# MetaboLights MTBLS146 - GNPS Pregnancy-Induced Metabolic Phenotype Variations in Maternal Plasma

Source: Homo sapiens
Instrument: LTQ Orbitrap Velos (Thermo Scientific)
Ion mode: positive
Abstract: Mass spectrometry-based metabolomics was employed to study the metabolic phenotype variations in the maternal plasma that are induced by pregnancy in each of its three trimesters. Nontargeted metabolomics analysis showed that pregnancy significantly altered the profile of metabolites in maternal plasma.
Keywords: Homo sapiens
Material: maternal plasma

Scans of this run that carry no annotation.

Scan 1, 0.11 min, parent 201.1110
BEGIN PEAKS
(111.1190 29)
(129.0544 100)
(147.1128 7)
(153.0764 2)
(155.0894 3)
(157.0573 3)
(165.1105 3)
(168.9905 16)
(173.0403 4)
(183.0626 97)
END PEAKS

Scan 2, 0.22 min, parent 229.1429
BEGIN PEAKS
(129.1023 40)
(141.1771 4)
(147.0813 46)
(183.1247 1)
(193.1173 13)
(197.0814 3)
(201.0507 1)
(211.1366 100)
END PEAKS

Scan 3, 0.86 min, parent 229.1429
BEGIN PEAKS
(111.1506 8)
(129.1024 38)
(141.1521 5)
(147.1225 49)
(182.9923 1)
(185.0834 1)
(193.1824 14)
(197.0844 2)
(211.1781 100)
END PEAKS

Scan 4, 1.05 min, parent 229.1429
BEGIN PEAKS
(111.1145 8)
(129.1012 34)
(141.1034 3)
(147.0865 39)
(183.0594 1)
(185.0104 1)
(193.1224 12)
(197.0414 2)
(211.1389 100)
END PEAKS

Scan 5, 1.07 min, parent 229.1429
BEGIN PEAKS
(111.0789 6)
(129.1031 40)
(141.1209 5)
(147.0991 42)
(183.0888 2)
(193.1306 11)
(197.0661 3)
(201.1555 1)
(211.1487 100)
END PEAKS

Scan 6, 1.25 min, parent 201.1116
BEGIN PEAKS
(111.1090 30)
(129.1007 100)
(147.1008 7)
(153.1852 2)
(155.1213 4)
(157.0504 2)
(165.2100 3)
(169.0507 17)
(173.1869 3)
(183.1056 99)
END PEAKS

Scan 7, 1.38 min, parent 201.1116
BEGIN PEAKS
(101.1254 4)
(111.0980 29)
(129.0886 100)
(147.0506 6)
(153.1110 2)
(154.9873 3)
(165.1333 2)
(168.9856 16)
(173.0298 3)
(183.1091 100)
END PEAKS

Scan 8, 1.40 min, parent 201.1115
BEGIN PEAKS
(101.1384 5)
(111.1065 31)
(129.0889 100)
(147.0995 8)
(155.0833 4)
(157.0806 2)
(165.1433 2)
(169.0211 15)
(173.0486 4)
(183.1169 95)
END PEAKS

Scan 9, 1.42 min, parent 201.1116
BEGIN PEAKS
(101.1049 4)
(111.0891 29)
(129.0865 98)
(147.0422 7)
(155.0754 3)
(157.1010 2)
(165.1338 3)
(169.0365 16)
(173.0734 3)
(183.0939 100)
END PEAKS

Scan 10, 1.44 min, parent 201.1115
BEGIN PEAKS
(101.0724 5)
(111.0722 31)
(129.0493 98)
(147.0179 8)
(153.1363 2)
(155.0368 8)
(156.9876 2)
(169.0135 16)
(173.1761 3)
(183.0780 100)
END PEAKS

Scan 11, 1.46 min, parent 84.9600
BEGIN PEAKS
(55.0516 13)
(56.0315 7)
(57.0148 100)
(65.0405 1)
(67.0766 48)
(69.0792 8)
END PEAKS

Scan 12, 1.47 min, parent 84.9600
BEGIN PEAKS
(55.0099 3)
(57.0646 100)
(59.0711 10)
END PEAKS

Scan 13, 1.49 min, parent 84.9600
BEGIN PEAKS
(55.0256 12)
(57.0523 100)
(59.1209 12)
(67.1492 53)
(73.1579 3)
END PEAKS

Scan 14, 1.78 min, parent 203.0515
BEGIN PEAKS
(80.9625 15)
(82.9615 17)
(132.1371 3)
(135.0731 2)
(143.0559 100)
(143.9642 2)
(157.1282 3)
(159.1680 2)
(175.0049 2)
(184.9567 14)
END PEAKS

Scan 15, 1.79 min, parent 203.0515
BEGIN PEAKS
(81.0085 14)
(83.0736 13)
(90.9088 3)
(113.0588 5)
(121.1622 2)
(135.1603 3)
(143.0472 100)
(143.9895 1)
(185.0999 31)
(188.0891 2)
END PEAKS

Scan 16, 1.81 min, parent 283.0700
BEGIN PEAKS
(152.9703 36)
(157.0739 5)
(214.8228 20)
(217.0833 15)
(219.1301 14)
(223.0318 10)
(224.9581 12)
(239.1180 100)
(244.9787 10)
(246.9084 10)
END PEAKS

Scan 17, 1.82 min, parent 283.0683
BEGIN PEAKS
(153.0371 49)
(214.8543 19)
(217.0956 14)
(219.1243 16)
(223.0103 7)
(224.8268 9)
(239.0667 100)
(244.9042 8)
(246.9539 10)
(265.2475 6)
END PEAKS

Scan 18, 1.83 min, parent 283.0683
BEGIN PEAKS
(140.9306 10)
(152.9330 47)
(214.8138 18)
(217.1142 17)
(219.1208 12)
(223.0060 6)
(224.9180 10)
(239.0531 100)
(240.0489 8)
(246.9110 9)
END PEAKS

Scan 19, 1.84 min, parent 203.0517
BEGIN PEAKS
(70.0426 2)
(101.0502 1)
(113.1445 13)
(143.0736 100)
(185.1560 25)
END PEAKS

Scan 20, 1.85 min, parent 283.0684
BEGIN PEAKS
(153.0527 46)
(214.7848 9)
(217.1215 17)
(219.1530 21)
(223.0262 7)
(224.9328 12)
(239.0736 100)
(240.1241 10)
(244.9411 7)
(247.0157 7)
END PEAKS

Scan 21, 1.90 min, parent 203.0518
BEGIN PEAKS
(113.0974 6)
(132.1038 3)
(133.0613 15)
(143.0825 100)
(157.0748 21)
(174.9249 5)
(185.0498 53)
END PEAKS

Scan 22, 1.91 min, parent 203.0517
BEGIN PEAKS
(116.1194 48)
(121.0514 8)
(130.0904 10)
(143.0636 100)
(147.1889 6)
(158.1874 81)
(160.1374 4)
(172.2227 6)
(174.9906 22)
(185.0857 68)
END PEAKS

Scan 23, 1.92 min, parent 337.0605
BEGIN PEAKS
(175.0778 25)
(203.1044 100)
(204.0249 72)
(217.0703 67)
(221.1080 10)
(233.0772 21)
(247.0795 99)
(279.1503 66)
(291.0996 16)
(293.1219 11)
END PEAKS

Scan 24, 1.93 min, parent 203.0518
BEGIN PEAKS
(113.0479 6)
(115.0796 24)
(120.0290 2)
(132.1437 3)
(143.0428 50)
(158.0977 100)
(159.0619 3)
(160.1812 2)
(172.1906 90)
(175.1588 6)
END PEAKS

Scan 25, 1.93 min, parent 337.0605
BEGIN PEAKS
(175.1301 23)
(203.1480 100)
(204.0694 71)
(217.1121 64)
(221.1267 12)
(233.1382 19)
(247.1512 92)
(279.1724 61)
(291.1510 15)
(293.1896 12)
END PEAKS

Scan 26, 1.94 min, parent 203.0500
BEGIN PEAKS
(70.0297 11)
(88.0816 54)
(114.1298 5)
(115.0772 21)
(116.1252 60)
(133.1557 31)
(143.0645 26)
(158.0972 100)
(172.0922 100)
(185.0794 19)
END PEAKS

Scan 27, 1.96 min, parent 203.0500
BEGIN PEAKS
(88.1150 42)
(100.1229 41)
(116.0926 53)
(126.0859 11)
(133.1588 35)
(143.0455 23)
(158.1284 69)
(172.1201 100)
(185.0811 23)
(186.1721 6)
END PEAKS

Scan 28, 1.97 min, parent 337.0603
BEGIN PEAKS
(175.0595 25)
(203.0740 100)
(204.0255 78)
(217.0816 67)
(221.0743 12)
(233.1148 19)
(247.1201 98)
(279.1261 64)
(291.1045 15)
(293.1353 10)
END PEAKS

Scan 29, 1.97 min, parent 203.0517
BEGIN PEAKS
(88.0974 35)
(115.0952 25)
(116.0878 56)
(125.1185 29)
(126.1146 17)
(133.0797 37)
(143.1102 24)
(158.2073 78)
(172.1111 100)
(185.1056 47)
END PEAKS

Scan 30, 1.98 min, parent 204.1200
BEGIN PEAKS
(60.0919 14)
(85.0166 100)
(144.1127 7)
(145.0317 80)
END PEAKS

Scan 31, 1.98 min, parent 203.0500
BEGIN PEAKS
(100.0759 100)
(115.1183 22)
(116.0427 74)
(125.0370 44)
(126.1045 29)
(133.1568 38)
(143.0633 59)
(158.1251 78)
(172.1693 80)
(185.0674 88)
END PEAKS

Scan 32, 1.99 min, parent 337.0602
BEGIN PEAKS
(175.0763 25)
(203.0620 100)
(204.0009 75)
(217.0541 71)
(221.0781 11)
(233.0908 20)
(247.0745 97)
(279.0970 64)
(291.0930 15)
(293.1425 12)
END PEAKS

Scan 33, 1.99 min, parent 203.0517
BEGIN PEAKS
(88.0686 66)
(100.0691 100)
(116.1393 50)
(126.1614 24)
(128.1249 13)
(133.0458 31)
(143.0742 58)
(158.1415 90)
(172.2194 81)
(185.2054 92)
END PEAKS

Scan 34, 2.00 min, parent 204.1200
BEGIN PEAKS
(60.0713 14)
(85.0875 100)
(145.0876 87)
END PEAKS

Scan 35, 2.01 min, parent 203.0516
BEGIN PEAKS
(113.1411 9)
(133.1637 65)
(143.0869 100)
(144.1392 8)
(157.1921 15)
(158.2038 47)
(159.1989 10)
(172.1086 94)
(185.0718 68)
(186.0256 34)
END PEAKS

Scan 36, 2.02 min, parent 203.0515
BEGIN PEAKS
(83.0710 12)
(115.0697 12)
(141.1542 5)
(143.1273 100)
(146.1012 1)
(167.1815 4)
(172.1941 39)
(184.0688 2)
(185.2074 75)
END PEAKS

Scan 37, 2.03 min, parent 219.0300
BEGIN PEAKS
(80.9614 4)
(82.9793 100)
(91.0517 17)
(151.0992 12)
(159.0270 38)
(160.8846 5)
(173.1608 4)
(175.0193 8)
(201.1591 9)
(203.1475 9)
END PEAKS

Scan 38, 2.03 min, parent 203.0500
BEGIN PEAKS
(83.1152 10)
(112.9697 7)
(130.9880 2)
(132.0627 7)
(133.0377 8)
(134.0288 3)
(143.1155 92)
(172.1305 81)
(185.0861 100)
END PEAKS

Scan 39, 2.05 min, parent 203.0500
BEGIN PEAKS
(81.0488 7)
(116.1410 19)
(126.0769 14)
(133.1576 53)
(143.0569 100)
(157.1068 8)
(158.2018 35)
(172.1927 54)
(175.0713 7)
(185.0487 75)
END PEAKS

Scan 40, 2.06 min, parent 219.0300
BEGIN PEAKS
(82.9417 100)
(91.0619 17)
(147.1629 3)
(150.9406 21)
(159.0722 47)
(176.2155 4)
(177.0844 9)
(191.0954 5)
(201.0667 10)
(203.2010 8)
END PEAKS

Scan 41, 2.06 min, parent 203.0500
BEGIN PEAKS
(83.0707 7)
(100.0191 27)
(115.1076 15)
(126.1066 11)
(143.1112 100)
(145.1832 5)
(158.1783 23)
(172.1365 31)
(185.0154 68)
(186.0893 7)
END PEAKS

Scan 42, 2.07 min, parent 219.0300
BEGIN PEAKS
(82.9677 100)
(91.0780 11)
(99.0352 11)
(159.1178 58)
(173.0882 14)
(177.1346 21)
(188.9954 18)
(201.1984 20)
(201.9979 11)
(203.0656 17)
END PEAKS

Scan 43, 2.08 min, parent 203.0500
BEGIN PEAKS
(114.0972 9)
(115.1210 9)
(116.1450 40)
(126.1439 22)
(143.1391 100)
(158.1119 35)
(159.1024 7)
(172.1172 30)
(185.0891 86)
(185.8747 14)
END PEAKS

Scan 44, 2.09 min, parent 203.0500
BEGIN PEAKS
(70.9241 6)
(113.1301 7)
(130.1446 5)
(133.1754 32)
(143.1178 100)
(159.1342 5)
(175.2221 28)
(185.0806 76)
(186.2077 51)
(187.9907 2)
END PEAKS

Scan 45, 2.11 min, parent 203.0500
BEGIN PEAKS
(116.1345 53)
(125.0662 19)
(126.1492 25)
(143.1178 88)
(158.1464 56)
(159.1070 19)
(160.1045 15)
(172.1964 82)
(185.0825 100)
(186.1285 10)
END PEAKS

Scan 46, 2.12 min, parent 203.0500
BEGIN PEAKS
(116.0776 17)
(130.1057 9)
(143.0687 100)
(150.1027 6)
(158.0729 67)
(159.1909 6)
(172.2169 95)
(175.1933 8)
(185.0466 85)
(186.1085 49)
END PEAKS

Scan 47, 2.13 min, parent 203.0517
BEGIN PEAKS
(88.0535 22)
(115.0660 24)
(116.1474 25)
(126.0837 8)
(133.1082 18)
(143.0190 100)
(158.0924 27)
(172.1635 50)
(175.1434 9)
(185.1440 63)
END PEAKS

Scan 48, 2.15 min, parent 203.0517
BEGIN PEAKS
(88.1168 15)
(100.1379 56)
(116.1555 44)
(137.0938 5)
(143.0499 68)
(145.9906 9)
(158.1985 21)
(172.2207 85)
(175.1100 18)
(185.1519 100)
END PEAKS

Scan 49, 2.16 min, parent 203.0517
BEGIN PEAKS
(115.0762 36)
(115.9935 20)
(126.1172 31)
(143.0261 100)
(158.1681 50)
(159.1057 13)
(172.1252 91)
(175.1409 21)
(177.1164 10)
(185.1970 81)
END PEAKS

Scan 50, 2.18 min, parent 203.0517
BEGIN PEAKS
(88.1112 32)
(110.9980 5)
(113.0804 17)
(143.0880 100)
(156.1667 8)
(157.0919 8)
(158.0492 79)
(159.1081 9)
(172.1172 79)
(185.0667 98)
END PEAKS

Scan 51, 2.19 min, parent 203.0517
BEGIN PEAKS
(113.1180 4)
(115.0973 7)
(116.1199 55)
(125.1358 30)
(143.0122 75)
(159.9030 12)
(171.0726 4)
(172.1157 59)
(175.0743 16)
(185.1131 100)
END PEAKS

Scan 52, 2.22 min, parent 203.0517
BEGIN PEAKS
(88.1001 33)
(100.1237 75)
(115.1378 20)
(116.1020 29)
(126.1690 15)
(133.1398 20)
(143.1802 100)
(158.1865 81)
(172.1631 84)
(185.1776 78)
END PEAKS

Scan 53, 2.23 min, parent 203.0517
BEGIN PEAKS
(100.1290 87)
(116.1179 23)
(125.1479 20)
(126.1654 23)
(133.1713 54)
(142.9995 80)
(158.1770 100)
(172.1612 96)
(185.0633 86)
(186.1715 15)
END PEAKS

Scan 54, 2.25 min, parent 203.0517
BEGIN PEAKS
(115.1104 30)
(116.1527 47)
(126.1655 28)
(133.1509 36)
(143.1023 33)
(159.1345 25)
(172.1035 84)
(175.1672 11)
(185.0625 100)
(186.0947 14)
END PEAKS

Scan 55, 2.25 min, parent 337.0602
BEGIN PEAKS
(175.0921 25)
(203.1137 100)
(204.0532 72)
(217.1259 67)
(221.1162 14)
(233.1317 20)
(247.1443 91)
(279.1710 64)
(291.1128 10)
(293.1727 12)
END PEAKS

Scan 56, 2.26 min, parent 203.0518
BEGIN PEAKS
(88.1143 42)
(116.1553 62)
(125.1409 49)
(130.1326 9)
(143.1125 34)
(158.1361 56)
(161.1887 9)
(167.0566 8)
(172.0880 55)
(185.0957 100)
END PEAKS

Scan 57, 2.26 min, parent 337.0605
BEGIN PEAKS
(175.0491 24)
(203.0619 100)
(203.9926 67)
(217.0558 62)
(221.0738 12)
(233.0540 19)
(247.1068 86)
(279.1136 59)
(291.0565 10)
(293.1350 11)
END PEAKS

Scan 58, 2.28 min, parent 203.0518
BEGIN PEAKS
(116.0488 52)
(125.1463 21)
(126.0736 21)
(143.0719 100)
(158.1689 45)
(159.1326 12)
(160.1876 17)
(172.0951 68)
(185.1945 88)
(186.1640 21)
END PEAKS

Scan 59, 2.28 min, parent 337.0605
BEGIN PEAKS
(175.0833 24)
(203.0974 100)
(204.0337 69)
(217.0959 63)
(221.0970 11)
(233.0843 21)
(247.0852 88)
(279.1288 65)
(291.0784 9)
(293.1241 12)
END PEAKS

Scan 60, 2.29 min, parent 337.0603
BEGIN PEAKS
(175.0569 22)
(203.0533 100)
(203.9999 75)
(217.0612 62)
(221.0703 13)
(233.0524 20)
(247.0805 91)
(279.0909 63)
(291.0919 12)
(293.1406 12)
END PEAKS

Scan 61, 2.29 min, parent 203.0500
BEGIN PEAKS
(100.1228 64)
(116.1353 31)
(125.1565 29)
(126.1221 22)
(133.1452 39)
(143.0939 51)
(158.1450 28)
(172.1551 49)
(175.1658 19)
(185.0666 100)
END PEAKS

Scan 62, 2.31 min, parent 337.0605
BEGIN PEAKS
(175.0673 23)
(203.0684 100)
(203.9941 69)
(217.0739 62)
(221.0656 12)
(233.1016 19)
(247.1022 87)
(279.1407 60)
(291.1124 10)
(293.1295 11)
END PEAKS

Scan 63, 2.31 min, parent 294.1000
BEGIN PEAKS
(132.1250 20)
(133.1246 11)
(160.1132 100)
(161.0835 75)
(247.1631 6)
(248.1616 13)
END PEAKS

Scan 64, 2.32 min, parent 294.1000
BEGIN PEAKS
(86.0592 1)
(132.0666 17)
(133.0734 8)
(160.0341 100)
(161.0587 62)
(247.1336 7)
(248.0865 9)
END PEAKS

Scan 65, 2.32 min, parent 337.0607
BEGIN PEAKS
(175.0693 23)
(203.1084 100)
(204.0047 71)
(217.0784 64)
(221.0878 12)
(233.0932 20)
(247.1155 89)
(279.1304 64)
(291.1360 12)
(293.1373 12)
END PEAKS

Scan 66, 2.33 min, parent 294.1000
BEGIN PEAKS
(132.0752 19)
(133.1091 11)
(160.0813 100)
(161.0686 80)
(247.1883 7)
(248.1450 11)
END PEAKS

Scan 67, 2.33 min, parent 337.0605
BEGIN PEAKS
(175.0731 24)
(203.0636 100)
(204.0073 69)
(217.0575 65)
(221.0747 12)
(233.0822 20)
(247.1000 83)
(279.1068 63)
(291.1024 12)
(293.1247 12)
END PEAKS

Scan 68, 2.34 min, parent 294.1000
BEGIN PEAKS
(132.0920 17)
(133.0764 6)
(160.0940 100)
(161.0704 54)
(247.1387 7)
(248.1326 9)
END PEAKS

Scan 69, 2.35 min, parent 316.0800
BEGIN PEAKS
(154.1030 22)
(156.1599 15)
(195.1288 20)
(207.1321 8)
(211.1155 28)
(213.1519 8)
(225.1544 14)
(239.1584 100)
(253.1960 26)
(271.1578 28)
END PEAKS

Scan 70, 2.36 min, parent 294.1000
BEGIN PEAKS
(132.1081 19)
(133.1042 9)
(134.0841 1)
(160.1145 100)
(161.0743 74)
(247.1739 6)
(248.1954 10)
END PEAKS

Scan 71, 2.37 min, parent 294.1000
BEGIN PEAKS
(132.0733 19)
(133.0892 10)
(160.0994 100)
(161.0678 82)
(247.1319 6)
(248.1590 11)
END PEAKS

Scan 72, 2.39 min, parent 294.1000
BEGIN PEAKS
(132.0920 18)
(133.0632 9)
(160.0810 100)
(161.0463 75)
(247.1948 6)
(248.1219 11)
END PEAKS

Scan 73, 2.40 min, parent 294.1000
BEGIN PEAKS
(132.1067 18)
(133.1043 10)
(160.0985 100)
(161.0942 79)
(247.1909 6)
(248.1572 13)
END PEAKS

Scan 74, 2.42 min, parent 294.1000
BEGIN PEAKS
(132.0986 18)
(133.0997 9)
(160.1039 100)
(161.0789 69)
(247.1476 7)
(248.1429 12)
END PEAKS

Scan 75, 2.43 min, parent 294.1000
BEGIN PEAKS
(132.0565 17)
(133.0675 10)
(160.0243 100)
(161.0328 71)
(247.1193 7)
(248.1082 10)
END PEAKS

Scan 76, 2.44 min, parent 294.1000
BEGIN PEAKS
(132.1012 18)
(133.0665 9)
(160.0760 100)
(161.0414 77)
(247.1074 6)
(248.1263 12)
END PEAKS

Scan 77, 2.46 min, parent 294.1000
BEGIN PEAKS
(132.0958 19)
(133.0875 7)
(160.0737 100)
(161.0548 57)
(247.1165 9)
(248.1436 8)
END PEAKS

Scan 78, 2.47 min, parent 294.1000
BEGIN PEAKS
(132.0965 18)
(133.0854 9)
(134.0995 1)
(160.1073 100)
(161.0482 72)
(247.1379 6)
(248.1463 12)
END PEAKS

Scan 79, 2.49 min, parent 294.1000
BEGIN PEAKS
(132.0787 18)
(133.0619 10)
(160.0628 100)
(161.0451 71)
(247.1554 6)
(248.1672 9)
END PEAKS

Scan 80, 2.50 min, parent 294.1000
BEGIN PEAKS
(132.0852 18)
(133.0941 9)
(160.0257 100)
(161.0314 71)
(247.0941 6)
(248.1273 10)
END PEAKS

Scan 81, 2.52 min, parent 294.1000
BEGIN PEAKS
(132.0607 19)
(133.0642 6)
(160.0699 100)
(161.0738 48)
(247.1181 9)
(248.1581 6)
END PEAKS

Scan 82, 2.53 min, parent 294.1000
BEGIN PEAKS
(132.1285 17)
(133.1411 10)
(160.1046 100)
(161.0886 76)
(247.2014 7)
(248.1469 12)
END PEAKS

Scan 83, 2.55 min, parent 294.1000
BEGIN PEAKS
(132.0766 17)
(133.0687 6)
(160.0620 100)
(161.0554 57)
(247.1171 6)
(248.1836 9)
END PEAKS

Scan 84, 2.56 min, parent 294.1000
BEGIN PEAKS
(132.1031 18)
(133.0900 8)
(160.0777 100)
(161.0496 65)
(247.1620 7)
(248.1574 9)
END PEAKS

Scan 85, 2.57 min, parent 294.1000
BEGIN PEAKS
(132.0763 17)
(133.0961 9)
(160.0692 100)
(161.0310 68)
(247.1028 7)
(248.1190 11)
END PEAKS

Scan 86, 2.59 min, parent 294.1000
BEGIN PEAKS
(132.0677 18)
(133.0683 7)
(160.0879 100)
(161.0491 58)
(247.1360 7)
(248.1182 9)
END PEAKS

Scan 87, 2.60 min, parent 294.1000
BEGIN PEAKS
(132.0862 18)
(133.1027 8)
(160.1058 100)
(161.0939 60)
(247.1552 6)
(248.1696 9)
END PEAKS

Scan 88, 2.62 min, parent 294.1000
BEGIN PEAKS
(132.0938 18)
(133.1025 7)
(160.1097 100)
(161.0761 72)
(247.1407 7)
(248.1503 11)
END PEAKS

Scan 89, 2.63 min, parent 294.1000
BEGIN PEAKS
(132.0766 15)
(133.0739 9)
(160.0647 100)
(161.0561 74)
(247.1414 6)
(248.1504 11)
END PEAKS

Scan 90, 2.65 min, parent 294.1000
BEGIN PEAKS
(132.0832 17)
(133.0617 9)
(160.0685 100)
(161.0566 68)
(247.1252 6)
(248.1489 12)
END PEAKS

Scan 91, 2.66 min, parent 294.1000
BEGIN PEAKS
(132.1231 18)
(133.1054 9)
(160.0614 100)
(161.0663 67)
(247.1782 7)
(248.1670 11)
END PEAKS

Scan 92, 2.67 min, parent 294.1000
BEGIN PEAKS
(132.0798 18)
(133.0797 9)
(160.0425 100)
(161.0396 68)
(247.1112 8)
(248.1245 10)
END PEAKS

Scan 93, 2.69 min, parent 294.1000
BEGIN PEAKS
(132.1011 18)
(133.1087 8)
(160.0532 100)
(161.0735 71)
(247.1451 7)
(248.1290 11)
END PEAKS

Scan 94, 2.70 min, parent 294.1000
BEGIN PEAKS
(132.0864 17)
(133.0734 9)
(160.0593 100)
(161.0714 67)
(247.1171 6)
(248.1097 10)
END PEAKS

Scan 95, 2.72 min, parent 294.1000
BEGIN PEAKS
(132.1007 20)
(133.1065 10)
(160.0843 100)
(161.0590 75)
(247.1774 7)
(248.1157 12)
END PEAKS

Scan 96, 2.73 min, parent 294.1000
BEGIN PEAKS
(132.0664 18)
(133.0753 11)
(160.0554 100)
(161.0512 74)
(247.1169 6)
(248.1380 12)
END PEAKS

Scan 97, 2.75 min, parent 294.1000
BEGIN PEAKS
(132.1211 19)
(133.1035 9)
(160.0851 100)
(161.0651 72)
(247.1668 7)
(248.1159 11)
END PEAKS

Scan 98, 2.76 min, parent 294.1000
BEGIN PEAKS
(132.1040 17)
(133.1279 11)
(160.0994 100)
(161.0791 79)
(247.1660 6)
(248.1299 11)
END PEAKS

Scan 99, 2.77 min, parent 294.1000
BEGIN PEAKS
(132.0833 19)
(133.0826 9)
(160.0408 100)
(161.0473 73)
(247.1356 6)
(248.0831 10)
END PEAKS

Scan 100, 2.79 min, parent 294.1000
BEGIN PEAKS
(132.0807 17)
(133.0899 8)
(160.0478 100)
(161.0613 54)
(247.1439 7)
(248.1420 7)
END PEAKS
